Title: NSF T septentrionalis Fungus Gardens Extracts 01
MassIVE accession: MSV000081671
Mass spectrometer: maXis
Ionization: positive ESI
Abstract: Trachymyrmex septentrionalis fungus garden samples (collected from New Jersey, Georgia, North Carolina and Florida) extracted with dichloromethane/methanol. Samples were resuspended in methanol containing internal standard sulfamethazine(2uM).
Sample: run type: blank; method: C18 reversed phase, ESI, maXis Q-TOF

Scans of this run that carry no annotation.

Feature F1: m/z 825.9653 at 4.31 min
strong (>30%): 825.9648
medium (5-30%): 693.9332 573.9358 641.1592 336.9774 536.9438 449.9455 572.7643 266.9137 648.7034 823.0285 601.9482 680.0985 690.7623

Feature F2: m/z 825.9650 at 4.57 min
strong (>30%): 825.9620
medium (5-30%): 449.0810 567.7498 364.2753 822.0930 467.9812 650.8223 247.0481 823.0261 605.0626 732.9454 732.0371 823.3956 252.9959

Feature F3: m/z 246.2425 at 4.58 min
strong (>30%): 246.2437
medium (5-30%): 228.2303

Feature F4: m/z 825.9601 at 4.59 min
strong (>30%): 825.9683
medium (5-30%): 516.8826 633.0005 644.6629 683.2760 353.0750 575.9659 353.0281 641.9740 647.6970 596.6855 823.0056 682.9801 620.9586

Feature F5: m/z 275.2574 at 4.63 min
strong (>30%): 233.1324 191.0870 218.1051 179.0826
medium (5-30%): 273.1730 205.1758 178.0803 189.0803 203.0935 205.1123 238.1059 247.1187 222.9369 220.8094

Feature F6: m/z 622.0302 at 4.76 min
strong (>30%): 622.0264
medium (5-30%): 297.1204 448.0199 402.7969 324.8847 284.9288 488.9710 393.9738 540.7545 367.9510 210.0044 237.0125 458.9391 344.9186

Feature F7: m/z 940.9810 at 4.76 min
strong (>30%): 507.4906 395.4804 352.0513 841.0770 533.9490 404.4851 498.4790 381.8781 271.1499 383.8739 422.9336 936.0975 718.8243 261.1111

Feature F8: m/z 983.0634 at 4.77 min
strong (>30%): 922.0056
medium (5-30%): 606.3494 923.0388 484.9850 710.8387 268.0038 384.0012 789.9641 936.7589 847.5394 422.9885 817.9103 570.5052 601.0128

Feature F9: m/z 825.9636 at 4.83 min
strong (>30%): 825.9668
medium (5-30%): 299.0869 822.0173 689.8050 649.8358 732.9106 581.9309 466.7740 245.9152 711.7466 568.7136 696.9399 690.5920 555.1202

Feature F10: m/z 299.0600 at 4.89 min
strong (>30%): 299.0615 283.0305 281.0471
medium (5-30%): 265.0193 284.0259 207.9901 267.0015 266.0146 228.0909 229.0001 285.0293 267.9915 248.9971 296.8318

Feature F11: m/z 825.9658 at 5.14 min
strong (>30%): 825.9634
medium (5-30%): 214.9103 640.6359 644.9621 510.0254 636.1044 733.8982 822.2988 730.9047 325.1164 607.0601 622.9601 581.9374 676.8554

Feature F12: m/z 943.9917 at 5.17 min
strong (>30%): 943.9912
medium (5-30%): 480.4790 442.9865 537.8464 356.8938 811.3282 424.4822 805.8903 767.7459 676.9841
weak (<5%): 619.0378 705.3605 282.2682 368.7188

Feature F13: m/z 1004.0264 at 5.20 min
strong (>30%): 943.9879
medium (5-30%): 413.9773 945.0043 557.6176 664.8900 889.0503 885.8182 778.9626 693.0079 403.2346 463.4305 606.6227 915.0423 772.0009

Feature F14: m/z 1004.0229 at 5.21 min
strong (>30%): 943.9983
medium (5-30%): 774.4130 626.7480 539.8577 640.4761 735.0083 925.0933 945.0200 982.2466 400.0557 804.8281 847.7094 333.0158 528.7324

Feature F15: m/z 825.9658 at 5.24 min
strong (>30%): 825.9736
medium (5-30%): 822.0130 366.8010 464.8389 534.6571 678.8214 751.0390 470.9829 665.9448 730.9747 470.7228 588.8510 573.9301 631.5612

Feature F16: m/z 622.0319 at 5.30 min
strong (>30%): 172.9813 540.0065 463.2743 421.7936 435.0930 402.1754 272.9095 319.8140 459.0296 351.9642 410.0046 475.9321 315.0912 561.0526

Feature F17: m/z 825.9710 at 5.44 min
strong (>30%): 825.9612
medium (5-30%): 453.1795 680.0274 396.9291 619.0060 540.8017 370.9287 431.0357 545.0351 806.9927 683.0165 822.0237 256.1349 666.8090

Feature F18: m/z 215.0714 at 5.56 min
strong (>30%): 212.1067 185.1184 213.1100
medium (5-30%): 198.9568

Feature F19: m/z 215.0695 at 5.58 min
strong (>30%): 212.1073 170.0921 189.0735 186.0283 184.1116

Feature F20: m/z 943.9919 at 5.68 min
strong (>30%): 943.9853
medium (5-30%): 600.9816 492.9897 416.0349 430.6848 299.9192 825.0026 749.9503 291.1617 658.0055 688.8871 699.9025 617.0142 710.9138

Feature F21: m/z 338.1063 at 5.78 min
strong (>30%): 257.2700 280.9457 256.2614 307.0831 318.1348 182.9487 226.8968 279.9105 263.2281 321.2121 325.2205 259.0207 336.2444

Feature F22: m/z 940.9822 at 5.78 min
strong (>30%): 573.9146 509.9911 258.9654 689.3857 580.7410 586.8409 699.6683 463.1419 749.0530 451.4830 499.6679 551.0219 938.5367 884.9285

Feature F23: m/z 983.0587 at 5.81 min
strong (>30%): 922.0106
medium (5-30%): 581.0306 505.5268 635.9313 448.2039 923.0086 650.9077 417.1015 789.9823 606.9982 848.7335 610.9870 487.2815 980.0143

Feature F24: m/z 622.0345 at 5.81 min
strong (>30%): 622.0297
medium (5-30%): 539.9998 526.9980 477.9864 345.1073 539.0484 597.8329 412.0299 201.9716 496.0101 476.2307 475.9959 392.9884 402.3295

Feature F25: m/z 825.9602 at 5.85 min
strong (>30%): 825.9614
medium (5-30%): 573.0869 326.9901 427.8638 764.6189 196.9942 227.0187 250.8073 409.8958 552.5329 710.8073 712.9003 771.0045 350.0149

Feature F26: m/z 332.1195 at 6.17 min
strong (>30%): 225.0425 299.0620
medium (5-30%): 223.0647 226.0430 227.0229 207.0322 281.0515 224.0656
weak (<5%): 209.0132 301.0543 282.0482 265.0213 295.1931 191.0009

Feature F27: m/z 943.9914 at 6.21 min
strong (>30%): 943.9971
medium (5-30%): 901.9892 258.9269 939.4910 788.8052 636.8672 589.2430 394.1167 733.6624 782.0409 697.0007 585.0721 683.6216 687.4045

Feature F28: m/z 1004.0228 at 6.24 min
strong (>30%): 943.9888
medium (5-30%): 887.1099 315.1862 678.8722 391.2242 945.0003 706.4733 831.2973 233.0804 221.0867 598.0644 834.6606 688.0391 740.8996

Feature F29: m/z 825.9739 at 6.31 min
strong (>30%): 825.9651
medium (5-30%): 590.0250 304.9414 633.8480 262.9871 516.7842 514.8021 371.2686 372.9008 790.3540 271.0142 675.0140 344.1682 689.9937

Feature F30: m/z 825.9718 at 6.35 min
strong (>30%): 825.9687
medium (5-30%): 433.9649 823.0259 538.2932 430.0154 654.8832 694.0134 693.9306 760.6555 643.0015 613.0442 526.8341 626.9841 809.2103

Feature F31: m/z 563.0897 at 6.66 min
strong (>30%): 563.0907
medium (5-30%): 418.2184 209.1193 212.0358 225.2244 546.3142 195.0496 360.0434 472.1997 515.1451 337.2360 524.3270 428.8741 462.9257

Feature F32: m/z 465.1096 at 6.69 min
strong (>30%): 299.0643 225.0429
medium (5-30%): 359.0242 300.0616 441.1384 283.0380 282.0478 285.0094 286.0247 355.9243 228.0206 233.1192 276.9089 281.0525

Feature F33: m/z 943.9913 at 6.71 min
strong (>30%): 943.9883
medium (5-30%): 683.6612 424.4776 453.0000 254.1476 712.5927 921.9944 563.8239 650.9067 300.2861 364.9657 376.2182 538.9973 619.0755

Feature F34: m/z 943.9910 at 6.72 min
strong (>30%): 943.9897
medium (5-30%): 682.6330 555.0333 662.8820 902.0095 902.9495 571.1577 770.9200 383.0147 518.8134 907.5243 576.5690 680.6097 810.8515

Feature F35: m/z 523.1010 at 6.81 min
strong (>30%): 400.9841 418.9988 402.9839
medium (5-30%): 225.0461 415.0329 425.3582 401.0462 168.8608 223.0644 359.0352 248.8931 285.0218 299.0547 439.0023

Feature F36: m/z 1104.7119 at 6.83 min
strong (>30%): 682.6368 683.6338
medium (5-30%): 551.4961 439.3055 728.6671 680.6536 689.0482 604.8281 634.5446 629.2190 680.8305 551.5255 606.7632 914.8422

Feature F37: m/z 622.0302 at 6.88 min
strong (>30%): 622.0256
medium (5-30%): 352.0150 475.9876 358.9418 220.9809 364.7211 549.3336 237.2218 217.1097 507.1102 339.9464 290.7367 563.5016 568.7579

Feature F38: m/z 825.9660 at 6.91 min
strong (>30%): 825.9598
medium (5-30%): 522.6163 655.6182 476.2163 822.0117 494.8334 326.8483 755.0214 279.0354 576.7166 448.9650 790.4819 310.9809 421.1210

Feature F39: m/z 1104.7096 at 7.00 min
strong (>30%): 682.6361 683.6329
medium (5-30%): 551.5012 223.0711 749.9493 907.1185 892.0148 348.3353 566.4330 518.0026 681.6650 924.0182 607.1294 523.4564

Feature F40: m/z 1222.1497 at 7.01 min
strong (>30%): 301.1396
medium (5-30%): 358.9869 875.0899 877.4532 930.9559 844.3868 597.2126 732.3190 1003.7278 1024.8368 313.9755 283.1562 1168.8588 396.0971

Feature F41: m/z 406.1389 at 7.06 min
strong (>30%): 225.0424 299.0608 223.0632
medium (5-30%): 227.0236 226.0440 207.0322 300.0619 281.0531 301.0648 208.0318 283.0281 228.0283
weak (<5%): 285.0118 209.0145

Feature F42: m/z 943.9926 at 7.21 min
strong (>30%): 943.9917 682.6385
medium (5-30%): 683.6414 907.1631 758.7337 539.2213 611.3800 369.0167 908.9462 640.7966 276.9734 776.4916 381.0291 498.9092

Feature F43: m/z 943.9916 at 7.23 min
strong (>30%): 943.9819
medium (5-30%): 683.6343 703.8856 682.6232 507.4816 578.8989 338.7700 437.7638 620.2785 263.8931 495.7416 561.9413 768.0155 234.1309

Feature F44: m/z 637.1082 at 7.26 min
strong (>30%): 637.1090
medium (5-30%): 425.2251 502.9927 313.9761 512.1824 330.8394 320.9347 344.9776 393.2615 337.0782 556.5836 635.4904 523.8798 588.5097

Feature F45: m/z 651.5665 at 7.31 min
strong (>30%): 351.2986 369.3093 352.2889 397.3422
medium (5-30%): 649.4404 334.2944 387.3195 333.3165 237.2173 333.2881 370.3105 309.2927 614.4260 339.0737

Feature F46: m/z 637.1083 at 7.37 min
strong (>30%): 637.1072
medium (5-30%): 417.0258 270.9700 285.0201 315.1827 616.0059 359.0328 619.0909 415.9958 268.0037 355.0660 428.7621 357.0584 362.0209

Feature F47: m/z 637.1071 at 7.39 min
strong (>30%): 637.1044
medium (5-30%): 224.0649 285.0114 341.2891 345.9777 225.0422 346.9836 236.2390 602.3528 567.0780 397.2449 374.2701 552.6687 335.0832

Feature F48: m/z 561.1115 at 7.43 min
strong (>30%): 561.1121
medium (5-30%): 358.0619 497.0512 310.2055 226.0558 275.0252 285.0522 356.0638 214.8878 300.0532 517.0027 229.0202 227.0344 238.9078

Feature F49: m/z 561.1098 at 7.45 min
strong (>30%): 561.1080
medium (5-30%): 299.0621 546.0448 298.1814 520.1982 499.9143 424.9965 283.0433
weak (<5%): 544.0955 403.0822 358.0652 356.0633 225.0402 357.0716

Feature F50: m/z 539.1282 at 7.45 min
strong (>30%): 299.0658 223.0612 355.0711
medium (5-30%): 225.0465 281.0518 226.0444 285.0026 369.9686 300.0553 356.0649 267.0037 300.0804 395.4784 282.0457

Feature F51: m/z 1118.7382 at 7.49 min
strong (>30%): 696.6542 697.6449
medium (5-30%): 445.8043 840.8511 291.2252 737.1028 594.1349 789.6311 1024.2725 683.6370 848.9656 836.7820 973.6982 947.3754

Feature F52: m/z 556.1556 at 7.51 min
strong (>30%): 355.0674 299.0643 285.0094 356.0703
medium (5-30%): 281.0526 225.0474 223.0682 357.0667 227.0200 300.0632 303.0175 267.0019 207.0332 283.0460

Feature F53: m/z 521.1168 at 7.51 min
strong (>30%): 225.0431 299.0663 282.0490 419.0016 344.9717 300.0606
medium (5-30%): 223.0593 359.0198 227.0235 281.0657 323.2205 301.0625 361.0326 326.9629

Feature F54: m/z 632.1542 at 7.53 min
strong (>30%): 359.0307 360.0350 225.0444 355.0713 299.0651
medium (5-30%): 344.9762 341.0173 285.0136 415.0433 342.0200 357.0555 266.9969 287.0027 268.9724

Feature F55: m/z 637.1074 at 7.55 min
strong (>30%): 637.1075
medium (5-30%): 343.0130 362.0495 357.0682 448.7082 369.3189 361.0254 415.0369 209.1874 516.3090 299.0963 619.1604 457.2810 486.2571

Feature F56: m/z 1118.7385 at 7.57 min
strong (>30%): 696.6479
medium (5-30%): 697.6624 697.6312 769.2365 695.7502 789.1928 623.5529 1005.7847 564.5054 274.9865 896.8527 1004.2904 550.4851 698.6618

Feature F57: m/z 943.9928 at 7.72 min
strong (>30%): 943.9869 682.6315
medium (5-30%): 684.6334 683.6341 636.8957 671.0657 941.1321 898.5494 587.4829 556.7219 883.0352 509.9953 563.5077 283.2805

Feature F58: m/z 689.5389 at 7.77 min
strong (>30%): 689.5368 549.4898
medium (5-30%): 395.3288 672.5307 683.4331 673.6610 239.2357 669.4554 491.0559 624.9784 668.0461 576.5055 377.3040 205.9196

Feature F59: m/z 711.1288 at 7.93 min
strong (>30%): 711.1281 707.4014 708.4009
medium (5-30%): 379.3006 396.3216 378.3139 708.5842 709.5751 189.0141 653.4037 395.3299 400.1001 377.3083 709.4097

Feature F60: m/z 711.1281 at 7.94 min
strong (>30%): 711.1224
medium (5-30%): 707.4023 395.3194 377.3172 708.4006 209.0852 709.5924 542.6021 316.2439 350.1442 216.0308 319.1966 411.0895 264.2684

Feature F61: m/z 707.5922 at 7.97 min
strong (>30%): 377.3152 395.3328 359.3103 704.5789 359.0360
medium (5-30%): 416.0377 418.9875 408.0603 341.0117 443.1408 177.1655 413.2848 603.3928 402.9704

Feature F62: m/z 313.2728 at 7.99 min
strong (>30%): 266.9987 283.0321 299.0650 225.0406 284.0313 281.0512
medium (5-30%): 267.9966 265.0185 301.0620 207.0336 249.9862 227.0254 285.0336 300.0637

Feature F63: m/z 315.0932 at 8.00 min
strong (>30%): 283.0294 299.0616 267.0003 225.0441 265.0190 284.0279
medium (5-30%): 227.0237 268.0028 300.0652 285.0259 266.0193 281.0499 268.9929 282.0550

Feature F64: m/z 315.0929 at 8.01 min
strong (>30%): 283.0309 266.9999 299.0628 265.0206 225.0418 284.0303
medium (5-30%): 268.0010 300.0611 281.0513 268.9910 248.9878 266.0203 226.0437 227.0247

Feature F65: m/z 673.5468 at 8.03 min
strong (>30%): 673.5403 344.9795 239.1028 299.0591
medium (5-30%): 419.9921 343.0072 302.1224 355.0658 418.9981 401.9812 400.9847 559.4681 416.0934 254.2566

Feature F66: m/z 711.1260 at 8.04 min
strong (>30%): 711.1252
medium (5-30%): 413.2711 361.0262 417.0333 396.3248
weak (<5%): 708.5930 359.0277 377.3153 387.1854 300.0512 494.9952 333.1504 287.0056 377.3466

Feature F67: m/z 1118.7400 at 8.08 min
strong (>30%): 696.6494 697.6561
medium (5-30%): 771.4779 695.6690 551.4958 694.6625 524.4806 682.6222 311.3121 537.4733 564.5124 922.7571 591.4974 644.1688

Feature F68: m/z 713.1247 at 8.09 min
strong (>30%): 711.1228 713.1297
medium (5-30%): 711.5223 575.4987 487.1141 413.2754 357.0662 298.1320 462.2055 464.0661 669.4525 418.0360 411.0854 673.0800

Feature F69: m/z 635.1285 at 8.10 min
strong (>30%): 635.1339
medium (5-30%): 302.0621 357.0709 301.0582 299.0650 356.0672 355.0693 223.0636 300.0550 226.0357 357.0254 192.0066 285.0346 285.0067

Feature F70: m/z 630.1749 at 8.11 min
strong (>30%): 299.0605 355.0710 356.0686 300.0614
medium (5-30%): 223.0623 225.0443 282.0525 224.0626 281.0499 267.0042 341.0127 429.0917 285.0074 360.0221

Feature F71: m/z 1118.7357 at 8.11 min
strong (>30%): 696.6448 697.6465
medium (5-30%): 358.2988 350.7557 550.4908 442.0804 972.7177 694.6575 577.1422 1105.1558 300.2684 718.9004 819.3931 377.2202

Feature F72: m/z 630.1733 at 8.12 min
strong (>30%): 355.0710 223.0610 225.0420 299.0609 285.0079 356.0685
medium (5-30%): 359.0267 300.0630 286.0069 429.0871 301.0611 357.0697 281.0486 341.0168

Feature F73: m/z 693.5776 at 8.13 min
strong (>30%): 377.3145 549.4853 690.5444 395.3216 550.4956 691.5457 378.3002 397.3395
medium (5-30%): 693.5759 673.5130 551.5038 378.3314 379.3142 406.7415

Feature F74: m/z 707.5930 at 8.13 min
strong (>30%): 377.3116 395.3301 707.5920
medium (5-30%): 379.3204 563.5223 564.5052 705.5403 396.3290 238.9140 222.0968 314.0833 378.2977 451.2295 332.3113

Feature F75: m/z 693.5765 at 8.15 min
strong (>30%): 690.5507 551.4989 395.3310 549.4898 378.2988
medium (5-30%): 377.3174 396.3276 550.4928 691.5527 263.2346 379.3224 377.3806 239.2313 381.0603

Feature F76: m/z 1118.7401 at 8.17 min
strong (>30%): 696.6439 697.6520
medium (5-30%): 300.2562 699.6606 445.2402 801.4188 936.0565 694.6599 596.2223 414.9204 551.5031 681.6649 300.2874 920.4681

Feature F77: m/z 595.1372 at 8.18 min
strong (>30%): 299.0633 225.0424 355.0716 281.0530
medium (5-30%): 301.0574 223.0609 265.0269 285.0049 227.0198 269.0174 303.0202 323.2730 286.0084 366.9280

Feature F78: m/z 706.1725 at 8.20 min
strong (>30%): 359.0316 377.3170 415.0374 703.5585 563.5025 223.0625 396.3282 704.5573 355.0749 391.2891 357.0527 378.3029 395.3190 418.9996

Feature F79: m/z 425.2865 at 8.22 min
strong (>30%): 425.2886
medium (5-30%): 299.0577

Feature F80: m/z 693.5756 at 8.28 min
strong (>30%): 690.5453 549.4863 395.3264 550.4894 377.3188 693.5806 551.4995 396.3307 378.3023 359.3073
medium (5-30%): 378.3260 691.5433 351.3013 576.4583

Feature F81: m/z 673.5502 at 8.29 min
strong (>30%): 673.5503 559.4677
medium (5-30%): 351.2972 377.3223 593.4232 576.5096 301.0703 378.2871 353.2882 354.3059 213.1161 352.3047 395.0310 391.3075

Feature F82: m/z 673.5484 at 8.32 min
strong (>30%): 673.5416
medium (5-30%): 377.3114 395.3253 634.4840 354.3231 391.2992 559.4774 265.2580 656.5218 378.2956 665.2143 267.7766 203.0537 374.7348

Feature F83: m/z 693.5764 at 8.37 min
strong (>30%): 377.3170 395.3262 549.4886 690.5480 378.2955
medium (5-30%): 693.5764 280.2584 359.3024 379.3206 691.5491 551.5084 335.3064 550.4899 396.3277

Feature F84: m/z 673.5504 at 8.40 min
strong (>30%): 559.4738 370.3139 669.5793 351.3005 657.5302 560.4774 655.5414 634.4764
medium (5-30%): 656.5184 419.0908 373.2989 336.2899 258.8110 239.2329

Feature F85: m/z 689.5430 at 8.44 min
strong (>30%): 689.5465 575.4593 391.2936
medium (5-30%): 549.4877 377.3175 550.4945 576.4662 551.4893 237.2208 672.5187 395.3340 686.5825 413.3374 489.0604

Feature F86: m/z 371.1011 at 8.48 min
strong (>30%): 285.0097 266.9992 268.9772 299.0611
medium (5-30%): 267.9990 281.0526 303.0201 286.0107 287.0068 283.0263 269.9776 270.9755 305.0232 301.0602

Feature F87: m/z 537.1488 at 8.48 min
strong (>30%): 355.0699 285.0098 299.0616 225.0436 223.0629 356.0702 266.9995
medium (5-30%): 286.0092 281.0520 300.0640 357.0677 373.0815 268.9799 226.0423

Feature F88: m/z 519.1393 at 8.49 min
strong (>30%): 299.0618 281.0522
medium (5-30%): 344.9767 300.0595 359.0295 283.0327 326.9680 239.0958 267.0031 282.0513 345.9747 265.0160 225.0419 301.0576

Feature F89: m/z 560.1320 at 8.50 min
strong (>30%): 560.1324
medium (5-30%): 358.0688 301.0603 287.0057 357.0681 227.0432 226.0468 288.0088 225.0604 300.0611 225.0457 359.0685 302.0602 356.0719

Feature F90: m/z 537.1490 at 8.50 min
strong (>30%): 355.0697 285.0097 299.0619 225.0430 267.0000 223.0647
medium (5-30%): 356.0694 286.0103 281.0479 300.0629 268.9800 303.0199 357.0695 224.0621

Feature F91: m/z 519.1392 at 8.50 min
strong (>30%): 299.0621 281.0504 300.0640
medium (5-30%): 344.9733 283.0366 225.0454 346.9807 326.9669 239.0981 267.0005 341.0202 328.9633 301.0594 223.0614
